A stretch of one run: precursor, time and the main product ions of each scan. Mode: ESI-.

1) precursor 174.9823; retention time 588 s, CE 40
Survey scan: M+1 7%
INTENSE: 174.9842, 143.7740, 108.9913, 89.8063, 70.3540, 61.9081.

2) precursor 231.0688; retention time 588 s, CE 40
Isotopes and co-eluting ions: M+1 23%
INTENSE: 202.0788, 201.0720. MODERATE: 203.0883. FAINT: 231.0709, 187.1187, 145.9057, 105.9544, 78.9505, 54.0020.

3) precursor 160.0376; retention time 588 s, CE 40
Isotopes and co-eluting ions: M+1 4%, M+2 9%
INTENSE: 160.0397, 133.0274. MODERATE: 118.0162, 66.0101. FAINT: 117.0214.

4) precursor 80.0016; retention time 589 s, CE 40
INTENSE: 80.0020. FAINT: 75.8986, 67.0019, 62.9471, 60.9357, 58.9140, 57.0177, 56.9725, 56.0634, 53.9351, 51.0024, 50.9704.

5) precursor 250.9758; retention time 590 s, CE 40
INTENSE: 202.0788, 201.0718. MODERATE: 203.0885. FAINT: 122.9976, 84.9912.

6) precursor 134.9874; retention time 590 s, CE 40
INTENSE: 108.0322, 93.0211, 66.0101. MODERATE: 134.9882. FAINT: 96.1255.

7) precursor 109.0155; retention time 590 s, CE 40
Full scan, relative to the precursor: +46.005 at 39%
INTENSE: 109.0162. MODERATE: 69.8552, 68.1187, 62.6545.

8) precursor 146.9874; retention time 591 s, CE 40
INTENSE: 146.9888, 119.0246, 92.0133, 66.0102. MODERATE: 64.0071. FAINT: 125.9513.

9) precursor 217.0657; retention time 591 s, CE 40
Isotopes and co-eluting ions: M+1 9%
INTENSE: 202.0788, 201.0721. MODERATE: 203.0880. FAINT: 217.0662.

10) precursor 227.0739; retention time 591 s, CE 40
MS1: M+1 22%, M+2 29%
INTENSE: 202.0788, 201.0721. MODERATE: 203.0881. FAINT: 219.0832, 202.9803, 118.9153, 89.1192.

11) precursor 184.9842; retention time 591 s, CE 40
INTENSE: 160.0403, 132.4959, 110.7280, 79.6495, 69.4513, 60.3941, 59.9634, 58.5243.

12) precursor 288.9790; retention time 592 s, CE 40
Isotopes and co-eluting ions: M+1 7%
INTENSE: 202.0788, 201.0721. MODERATE: 203.0880. FAINT: 86.9595.

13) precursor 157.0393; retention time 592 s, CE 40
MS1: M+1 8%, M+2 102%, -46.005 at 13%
INTENSE: 157.0405. MODERATE: 149.9332, 62.6350, 58.2918.

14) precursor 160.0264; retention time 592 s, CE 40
INTENSE: 133.0274. MODERATE: 160.0250, 66.0102. FAINT: 118.0165, 108.0322, 70.9634.

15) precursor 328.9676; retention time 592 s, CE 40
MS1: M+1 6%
INTENSE: 202.0788, 201.0720. MODERATE: 203.0883. FAINT: 219.0821, 201.0964, 173.2223.

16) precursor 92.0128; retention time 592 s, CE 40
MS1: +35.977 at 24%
INTENSE: 66.0101, 65.0149. MODERATE: 70.2856.

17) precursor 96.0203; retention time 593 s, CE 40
INTENSE: 96.0208. FAINT: 82.9107, 67.3062, 50.0921.

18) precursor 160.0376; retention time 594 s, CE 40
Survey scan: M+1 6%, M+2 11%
INTENSE: 160.0394, 133.0271. MODERATE: 118.0165, 66.0101. FAINT: 93.0214.

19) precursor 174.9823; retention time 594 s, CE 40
INTENSE: 174.9827, 108.9912. MODERATE: 88.0906, 54.9193.

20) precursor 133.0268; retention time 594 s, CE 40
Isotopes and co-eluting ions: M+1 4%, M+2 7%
INTENSE: 133.0278. MODERATE: 66.9581.

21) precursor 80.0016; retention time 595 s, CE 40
INTENSE: 80.0015. FAINT: 67.8568, 54.2564.

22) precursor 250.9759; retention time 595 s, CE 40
INTENSE: 202.0778, 201.0717, 84.9909. MODERATE: 250.9777, 203.0860, 113.0368.

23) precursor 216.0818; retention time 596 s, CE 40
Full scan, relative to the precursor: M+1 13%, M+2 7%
INTENSE: 202.0777, 201.0710. MODERATE: 203.0850. FAINT: 154.9889.

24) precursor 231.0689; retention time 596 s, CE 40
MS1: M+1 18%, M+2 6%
INTENSE: 202.0768, 201.0711. MODERATE: 231.0689, 214.0496, 203.0858, 195.8667, 109.9397, 84.0597, 70.0465.

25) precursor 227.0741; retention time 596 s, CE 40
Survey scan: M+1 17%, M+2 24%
INTENSE: 202.0784, 201.0711. MODERATE: 72.9511, 50.9220.

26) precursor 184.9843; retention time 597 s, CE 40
INTENSE: 184.9850, 160.7682, 118.9930.

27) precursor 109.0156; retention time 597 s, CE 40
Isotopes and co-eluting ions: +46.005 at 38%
INTENSE: 109.0158. MODERATE: 51.2737.

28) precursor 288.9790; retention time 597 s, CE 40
INTENSE: 202.0782, 201.0713. MODERATE: 245.2069, 228.2402, 203.0845, 62.9535.

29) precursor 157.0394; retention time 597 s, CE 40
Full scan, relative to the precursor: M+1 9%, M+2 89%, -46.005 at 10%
INTENSE: 133.1639, 115.8712, 115.4329.

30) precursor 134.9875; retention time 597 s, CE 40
INTENSE: 108.0316, 93.0207, 66.0098. MODERATE: 134.9874. FAINT: 65.0144.

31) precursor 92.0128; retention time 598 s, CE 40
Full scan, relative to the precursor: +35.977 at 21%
INTENSE: 51.4527.

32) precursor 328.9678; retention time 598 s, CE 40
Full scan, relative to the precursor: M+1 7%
INTENSE: 202.0782, 201.0720. MODERATE: 203.0876, 162.9824, 117.9000.

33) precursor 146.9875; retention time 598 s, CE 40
INTENSE: 92.0130, 66.0099. MODERATE: 68.3099, 67.5115, 55.3619.

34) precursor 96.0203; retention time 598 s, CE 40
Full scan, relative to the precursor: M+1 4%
INTENSE: 96.0203. MODERATE: 80.8999.

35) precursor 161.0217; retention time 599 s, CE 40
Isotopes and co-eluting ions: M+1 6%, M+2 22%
INTENSE: 161.0224, 75.9917.

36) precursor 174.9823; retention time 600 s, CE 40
INTENSE: 174.9831, 108.9910. MODERATE: 116.0848, 114.5123, 103.8444, 86.5493.

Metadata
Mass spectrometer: Thermo Orbitrap Exploris 120
Run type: pooled QC
Sample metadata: material: Tumor cells; chromatography: HILIC; Atlantis Premier BEH Z-HILIC Column (2.1 × 100 mm, 1.7 μm)
Project: Metabolic Flux Analysis of Glycolysis and the Pentose Phosphate Pathway Using U-¹³C-Glucose Stable Isotope Tracing in Wild-type and sgTIGAR HT-29 Cl.16E Cells
